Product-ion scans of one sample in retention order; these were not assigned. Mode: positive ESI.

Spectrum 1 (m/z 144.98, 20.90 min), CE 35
60.02:20 100.18:20 102.09:286 103.86:999

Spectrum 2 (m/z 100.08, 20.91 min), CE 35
58.69:319 59.88:999 65.05:20

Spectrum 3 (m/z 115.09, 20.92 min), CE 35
74.05:999 80.56:26 81.71:25 83.07:89

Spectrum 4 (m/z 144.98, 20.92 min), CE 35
100.15:21 102.11:285 103.94:999

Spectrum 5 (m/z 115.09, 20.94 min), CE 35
74.02:999 74.98:27 82.53:32 83.14:33

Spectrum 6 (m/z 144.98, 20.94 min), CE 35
100.16:21 102.15:306 103.94:999

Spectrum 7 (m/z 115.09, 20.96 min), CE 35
73.95:999 83.08:44

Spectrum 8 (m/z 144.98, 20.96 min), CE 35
102.20:243 103.96:999

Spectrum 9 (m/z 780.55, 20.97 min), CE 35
497.29:605 498.35:191 523.38:446 524.33:209 600.56:999 618.66:237 712.50:200 720.40:245 721.41:204 736.45:234

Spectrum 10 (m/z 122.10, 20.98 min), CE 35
78.92:55 95.10:165 104.03:999

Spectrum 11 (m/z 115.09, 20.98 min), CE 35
74.02:999 75.03:26 82.18:24 83.09:65

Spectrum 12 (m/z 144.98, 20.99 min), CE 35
60.03:23 100.08:21 102.15:273 103.92:999

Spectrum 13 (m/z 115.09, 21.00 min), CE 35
74.00:999 82.99:48

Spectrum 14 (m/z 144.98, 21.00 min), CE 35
100.19:20 102.13:260 103.28:28 103.98:999

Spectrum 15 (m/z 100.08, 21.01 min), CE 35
58.83:248 59.93:999 63.47:24 64.38:22 65.37:48 66.57:60 67.62:37

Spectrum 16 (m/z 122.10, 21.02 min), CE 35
93.24:70 94.20:65 95.02:21 104.08:999 105.14:27

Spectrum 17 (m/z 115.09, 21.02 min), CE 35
73.93:999 83.03:46

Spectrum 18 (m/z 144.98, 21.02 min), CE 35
102.14:251 103.29:28 103.98:999

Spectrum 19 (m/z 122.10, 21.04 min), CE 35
81.14:65 86.14:23 93.08:94 102.03:89 104.03:999

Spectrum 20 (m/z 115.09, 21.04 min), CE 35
74.02:999 82.32:20 83.08:49

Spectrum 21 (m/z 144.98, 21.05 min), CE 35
102.13:255 103.87:999

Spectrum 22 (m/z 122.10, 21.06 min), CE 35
104.06:999

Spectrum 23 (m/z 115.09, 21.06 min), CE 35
74.04:999 81.14:26 82.24:31 83.23:71

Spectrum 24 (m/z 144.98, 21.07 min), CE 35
100.14:22 102.13:212 103.11:20 103.97:999

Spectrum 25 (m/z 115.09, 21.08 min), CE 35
73.90:999 83.03:33

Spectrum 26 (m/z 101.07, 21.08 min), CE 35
58.85:247 59.92:999 65.46:32 66.38:33 67.36:32

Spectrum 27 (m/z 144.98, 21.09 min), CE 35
60.01:21 102.13:270 103.92:999

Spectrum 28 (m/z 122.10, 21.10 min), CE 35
82.07:28 93.21:36 94.11:51 104.07:999 105.12:47

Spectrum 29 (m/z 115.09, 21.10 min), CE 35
74.00:999 83.08:33

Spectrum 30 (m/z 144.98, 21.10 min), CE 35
59.89:25 102.11:260 103.82:999 104.94:22

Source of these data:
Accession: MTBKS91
